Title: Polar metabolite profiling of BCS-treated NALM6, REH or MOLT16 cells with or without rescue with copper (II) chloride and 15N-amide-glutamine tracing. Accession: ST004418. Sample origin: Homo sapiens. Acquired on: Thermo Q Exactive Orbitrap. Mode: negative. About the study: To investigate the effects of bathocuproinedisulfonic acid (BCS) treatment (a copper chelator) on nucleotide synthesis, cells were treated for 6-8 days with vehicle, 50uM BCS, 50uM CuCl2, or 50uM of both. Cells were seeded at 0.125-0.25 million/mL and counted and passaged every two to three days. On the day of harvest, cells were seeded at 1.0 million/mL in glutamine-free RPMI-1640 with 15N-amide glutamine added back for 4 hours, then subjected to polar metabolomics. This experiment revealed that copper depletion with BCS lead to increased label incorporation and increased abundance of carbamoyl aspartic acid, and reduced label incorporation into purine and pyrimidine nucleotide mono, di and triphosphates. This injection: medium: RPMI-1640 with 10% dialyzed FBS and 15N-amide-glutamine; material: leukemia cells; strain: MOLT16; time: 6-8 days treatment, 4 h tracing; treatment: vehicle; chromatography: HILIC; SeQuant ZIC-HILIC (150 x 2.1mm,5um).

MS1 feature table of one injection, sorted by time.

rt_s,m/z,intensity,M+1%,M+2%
439,138.021,2.9e6,-,-
439,304.068,2.7e6,11,-
439,99.009,2.4e6,-,-
439,431.095,2.2e6,19,-
439,333.047,7.2e5,13,-
439,155.048,6.2e5,-,-
439,307.068,5.2e5,-,-
439,201.983,4.5e5,-,-
439,127.005,4.4e5,-,-
439,289.057,4.2e5,-,-
439,88.988,4.1e5,-,-
439,373.023,4.0e5,-,-
439,381.971,3.5e5,-,-
439,245.031,3.1e5,-,-
439,263.041,3.0e5,-,-
439,417.049,2.8e5,-,-
439,493.066,2.8e5,-,-
439,301.068,2.6e5,-,-
439,169.016,2.2e5,-,-
439,365.022,2.2e5,-,-
439,333.028,2.2e5,-,-
439,319.068,2.1e5,-,-
439,435.060,1.9e5,-,-
439,292.012,1.8e5,-,-
439,507.018,1.8e5,-,-
439,389.085,1.6e5,-,-
439,360.039,1.6e5,-,-
439,242.068,1.6e5,-,-
439,273.026,1.4e5,-,-
439,141.032,1.4e5,-,-
439,245.011,1.4e5,-,-
439,377.073,1.4e5,-,-
440,518.964,5.7e5,24,24
440,353.037,4.3e5,-,-
440,565.005,1.8e5,-,-
440,246.063,1.6e5,-,-
440,395.046,1.4e5,-,-
440,433.080,1.3e5,-,-
440,161.011,2.5e6,-,-
440,275.022,1.8e6,7,-
440,241.021,1.5e6,-,-
440,150.003,9.9e5,-,-
440,140.001,8.0e5,-,-
440,273.074,7.0e5,23,-
440,287.042,5.8e5,15,18
440,133.016,4.6e5,-,-
440,171.042,4.2e5,-,-
440,504.081,3.5e5,-,-
440,124.042,3.3e5,-,-
440,126.021,3.3e5,-,-
440,199.026,3.2e5,-,-
440,188.021,2.9e5,-,-
440,153.993,2.8e5,-,-
440,347.044,2.5e5,-,-
440,248.078,2.4e5,-,-
440,239.032,2.0e5,-,-
440,108.005,2.0e5,-,-
440,215.068,1.8e5,-,-
440,139.053,1.8e5,-,-
440,270.102,1.8e5,-,-
440,353.976,1.8e5,-,-
440,291.975,1.7e5,-,-
440,535.076,1.5e5,-,-
440,631.109,1.4e5,-,-
440,479.004,1.4e5,-,-
441,361.023,1.3e6,17,-
442,87.009,1.3e6,-,-
442,83.014,7.9e5,-,-
442,593.960,5.9e5,22,-
442,413.085,4.4e5,-,-
442,360.027,3.8e5,-,-
442,187.099,3.6e5,-,-
442,232.007,3.6e5,-,-
442,191.011,2.2e5,-,-
442,410.047,2.1e5,-,-
442,395.175,2.0e5,-,-
442,173.029,1.9e5,-,-
442,243.024,1.7e5,-,-
442,183.042,1.6e5,-,-
442,349.023,1.4e5,-,-
443,274.482,2.6e5,-,-
443,99.009,2.8e6,6,-
443,201.053,1.1e6,-,-
443,121.031,5.1e5,-,-
443,315.017,4.7e5,-,-
443,113.998,4.1e5,-,-
443,334.991,3.8e5,-,-
443,131.000,3.6e5,-,-
443,406.993,3.1e5,-,-
443,73.030,2.4e5,-,-
443,201.089,2.4e5,-,-
443,129.016,2.4e5,-,-
443,136.042,2.1e5,-,-
443,425.004,2.0e5,-,-
443,227.068,1.7e5,-,-
443,129.057,1.7e5,-,-
443,427.941,1.4e5,-,-
444,317.052,4.0e5,-,-
444,367.007,2.4e5,22,-
445,405.029,1.1e6,17,-
445,143.109,3.7e5,-,-
445,296.476,3.5e5,-,-
445,343.029,2.8e5,-,-
445,104.036,1.9e5,-,-
445,183.001,1.7e5,-,-
445,691.182,1.7e5,-,-
446,85.030,2.5e6,-,-
446,126.907,6.7e5,-,-
446,114.021,2.2e5,-,-
446,256.237,2.0e5,-,-
446,262.058,1.9e5,-,-
446,213.003,1.7e5,-,-
446,619.039,1.6e5,-,-
447,278.013,7.8e5,-,-
447,514.031,2.1e5,-,-
447,266.060,1.7e5,-,-
447,322.004,1.3e6,15,-
447,294.994,5.0e5,-,-
447,319.988,4.9e5,-,-
447,245.040,4.4e5,-,-
447,219.052,4.1e5,-,-
447,273.062,3.8e5,-,-
447,217.017,2.0e5,-,-
447,137.026,1.7e5,-,-
447,281.029,1.6e5,-,-
447,166.016,1.6e5,-,-
447,277.000,1.5e5,-,-
447,152.982,1.5e5,-,-
447,512.090,1.4e5,-,-
449,289.030,1.8e6,15,4
449,465.070,3.1e5,13,-
449,242.029,2.4e6,18,7
449,265.057,1.9e6,-,-
449,228.997,1.1e6,15,13
449,298.003,2.7e5,-,-
449,143.036,2.1e5,-,-
449,245.079,1.7e5,-,-
449,196.980,1.6e5,-,-
449,183.014,1.6e5,-,-
450,460.079,9.5e5,-,-
450,303.036,6.1e5,-,-
450,157.125,4.3e5,-,-
450,475.071,2.3e5,-,-
450,199.171,2.1e5,-,-
450,463.081,1.7e5,-,-
450,182.047,1.5e5,-,-
452,334.023,5.5e5,-,-
452,244.047,3.2e5,-,-
452,397.042,2.3e6,19,4
452,87.009,1.1e6,-,-
452,153.021,7.2e5,-,-
452,152.037,4.5e5,-,-
452,125.026,2.7e5,-,-
452,212.058,2.5e5,-,-
452,144.032,2.4e5,-,-
452,244.055,1.6e5,-,-
452,185.058,1.5e5,-,-
452,170.011,1.4e5,-,-
453,462.079,5.9e5,-,-
453,189.092,3.2e5,-,-
453,158.047,2.8e5,-,-
453,129.058,1.8e5,-,-
453,260.054,1.5e5,-,-
453,535.113,1.5e5,-,-
453,449.106,1.3e5,-,-
454,293.052,9.8e5,14,-
454,469.084,2.5e5,-,-
455,453.090,9.6e5,24,-
455,275.041,8.7e5,-,-
455,215.021,5.3e5,-,-
455,105.024,3.3e5,-,-
455,105.016,3.1e5,-,-
455,355.053,3.0e5,-,-
455,253.003,3.0e5,-,-
455,131.017,2.7e5,-,-
455,307.037,2.6e5,-,-
455,139.053,1.8e5,-,-
455,226.997,1.4e5,-,-
456,297.047,4.4e5,-,-
456,106.024,1.6e6,-,-
456,374.078,1.0e6,-,-
456,319.048,5.5e5,-,-
456,113.026,5.5e5,-,-
456,365.036,4.5e5,-,-
456,107.025,4.2e5,-,-
456,214.037,3.3e5,-,-
456,487.095,3.0e5,-,-
456,187.074,2.9e5,-,-
456,105.049,2.6e5,-,-
456,169.016,2.0e5,-,-
456,261.043,1.9e5,-,-
456,279.036,1.7e5,-,-
456,155.036,1.7e5,-,-
456,215.068,1.5e5,-,-
456,188.026,1.5e5,-,-
456,333.064,1.4e5,-,-
458,167.006,1.4e6,-,-
458,531.117,1.0e6,28,-
458,123.017,6.0e5,-,-
458,189.022,4.8e5,-,-
458,170.047,3.0e5,-,-
458,468.101,2.1e5,-,-
458,169.063,1.6e5,-,-
459,586.993,2.5e6,19,10
459,304.036,2.3e6,-,-
459,350.976,2.2e6,16,8
459,276.988,2.0e6,-,-
459,228.014,1.5e6,-,-
459,275.980,1.3e6,-,-
459,260.994,1.3e6,12,9
459,110.993,1.3e6,-,-
459,122.993,1.3e6,-,-
459,273.977,1.2e6,-,-
459,303.975,1.2e6,-,-
459,394.944,1.2e6,-,-
459,287.059,1.1e6,9,-
459,323.043,1.1e6,8,-
459,277.038,6.1e5,-,-
459,232.974,5.9e5,-,-
459,261.981,5.6e5,-,-
459,394.758,5.0e5,-,-
459,71.014,4.8e5,-,-
459,233.982,4.5e5,-,-
459,416.948,4.5e5,-,-
459,269.040,4.4e5,-,-
459,164.990,4.2e5,-,-
459,151.982,4.1e5,-,-
459,394.931,3.8e5,-,-
459,242.983,3.6e5,-,-
459,322.059,3.5e5,-,-
459,245.016,3.1e5,-,-
459,322.047,3.0e5,-,-
459,398.956,3.0e5,-,-
459,207.024,2.7e5,-,-
459,395.179,2.7e5,-,-
459,217.017,2.7e5,-,-
459,398.968,2.6e5,-,-
459,426.070,2.3e5,-,-
459,172.959,2.3e5,-,-
459,286.063,2.2e5,-,-
459,395.008,2.1e5,-,-
459,104.992,2.0e5,-,-
459,276.042,1.7e5,-,-
459,108.005,1.6e5,-,-
459,278.984,1.6e5,-,-
459,395.995,1.5e5,-,-
459,100.986,1.5e5,-,-
459,146.047,1.5e5,-,-
459,410.961,1.4e5,-,-
459,377.080,1.4e5,-,-
459,321.028,1.4e5,-,-
460,320.044,1.9e6,-,-
460,241.036,1.5e5,-,-
461,233.048,7.7e5,-,-
461,232.052,1.8e5,-,-
461,295.068,1.5e5,-,-
462,476.086,1.5e6,16,-
462,530.121,2.4e5,-,-
462,479.086,6.8e5,23,-
462,401.058,5.3e5,-,-
462,475.090,4.6e5,-,-
462,404.045,3.9e5,-,-
462,474.087,3.6e5,-,-
462,437.075,2.1e5,-,-
462,261.051,1.3e5,-,-
464,166.056,4.8e5,-,-
464,116.985,2.0e5,-,-
464,478.088,1.8e5,-,-
464,380.084,1.5e5,-,-
464,593.118,1.4e5,29,-
464,471.100,1.4e5,-,-
465,138.988,1.7e6,-,-
465,190.044,1.8e5,-,-
465,193.009,1.7e5,-,-
465,260.981,1.5e5,-,-
465,163.046,1.4e5,-,-
465,153.993,1.4e5,-,-
466,449.058,1.4e5,-,-
466,101.025,2.4e6,-,-
466,790.939,1.1e6,35,-
466,395.172,2.0e5,-,-
466,171.140,1.9e5,-,-
466,130.089,1.6e5,-,-
466,375.058,1.5e5,-,-
466,235.047,1.4e5,-,-
468,257.031,2.8e6,13,-
468,419.066,5.8e5,-,-
468,575.107,4.8e5,24,-
468,324.066,4.3e5,28,-
468,433.044,1.6e5,-,-
469,162.042,2.0e6,-,-
469,406.044,1.8e6,-,-
469,192.053,9.7e5,-,-
469,183.031,4.1e5,-,-
469,425.058,3.5e5,-,-
469,286.057,3.3e5,-,-
469,148.035,3.2e5,-,-
469,190.046,2.3e5,-,-
469,225.042,2.1e5,-,-
471,473.074,1.8e5,-,-
471,243.052,1.1e6,-,-
471,304.049,9.3e5,-,-
471,141.021,8.6e5,-,-
471,505.066,7.3e5,-,-
471,168.014,6.1e5,-,-
471,409.026,4.9e5,-,-
471,523.076,3.8e5,-,-
471,229.036,3.7e5,-,-
471,98.025,3.1e5,-,-
471,419.035,2.9e5,-,-
471,503.085,2.5e5,-,-
471,303.052,2.5e5,-,-
471,157.016,1.9e5,-,-
471,137.026,1.8e5,-,-
471,183.014,1.4e5,-,-
471,216.052,1.4e5,-,-
471,130.055,1.4e5,-,-
471,201.005,1.4e5,-,-
472,294.084,4.6e5,-,-
472,291.009,3.3e5,-,-
472,259.046,1.2e6,-,-
472,398.058,8.4e5,-,-
472,262.057,5.7e5,-,-
472,485.127,3.2e5,26,-
472,486.111,2.7e5,-,-
472,156.014,2.6e5,-,-
472,332.052,1.7e5,-,-
472,494.097,1.6e5,-,-
472,418.068,1.3e5,-,-
474,407.048,2.9e5,-,-
474,421.055,1.9e5,-,-
474,381.032,4.9e5,-,-
474,272.089,3.3e5,-,-
474,132.032,3.1e5,-,-
474,219.176,2.5e5,-,-
474,294.010,2.1e5,-,-
474,330.047,2.0e5,-,-
474,183.042,1.9e5,-,-
474,221.031,1.6e5,-,-
474,170.011,1.6e5,-,-
474,392.065,1.4e5,-,-
475,424.055,5.0e5,-,-
475,377.074,3.5e5,-,-
475,400.074,2.7e5,-,-
475,234.063,9.2e5,-,-
475,405.060,8.9e5,17,39
475,389.054,7.7e5,-,-
475,364.053,6.8e5,-,-
475,504.083,6.4e5,21,-
475,422.004,4.8e5,-,-
475,325.998,3.6e5,-,-
475,460.092,3.5e5,-,-
475,372.972,3.1e5,-,-
475,423.071,3.0e5,28,32
475,130.011,2.5e5,-,-
475,522.094,2.5e5,-,-
475,249.043,2.4e5,-,-
475,478.103,2.2e5,-,-
475,185.113,1.9e5,-,-
475,420.059,1.8e5,-,-
475,520.077,1.7e5,-,-
475,422.056,1.6e5,-,-
475,506.068,1.6e5,-,-
475,198.023,1.6e5,-,-
475,418.044,1.5e5,-,-
475,366.971,1.4e5,-,-
476,381.079,1.7e6,18,-
476,409.044,1.4e6,14,-
476,331.049,9.6e5,-,-
476,408.060,9.3e5,15,-
476,427.054,5.2e5,-,-
476,293.176,5.1e5,-,-
476,408.047,4.0e5,-,-
476,242.177,4.0e5,-,-
476,625.950,3.6e5,-,-
476,426.071,3.4e5,-,-
476,584.978,2.6e5,-,-
476,602.005,1.7e5,-,-
476,350.074,1.6e5,-,-
476,394.931,1.5e5,-,-
476,277.944,1.4e5,-,-
476,395.178,1.3e5,-,-
477,87.009,1.7e6,-,-
477,118.016,9.7e5,-,-
477,128.001,4.6e5,-,-
477,207.035,3.1e5,-,-
477,389.066,2.9e5,-,-
477,185.988,2.4e5,-,-
477,189.042,1.7e5,-,-
477,421.044,1.6e5,-,-
477,407.076,1.5e5,-,-
477,191.033,1.4e5,-,-
478,403.033,3.7e5,-,-
478,357.095,3.0e5,-,-
478,403.061,2.6e6,24,-
478,382.064,1.7e6,16,6
478,201.042,1.3e6,-,-
478,305.052,7.9e5,-,-
478,86.025,7.7e5,-,-
478,616.087,5.6e5,-,-
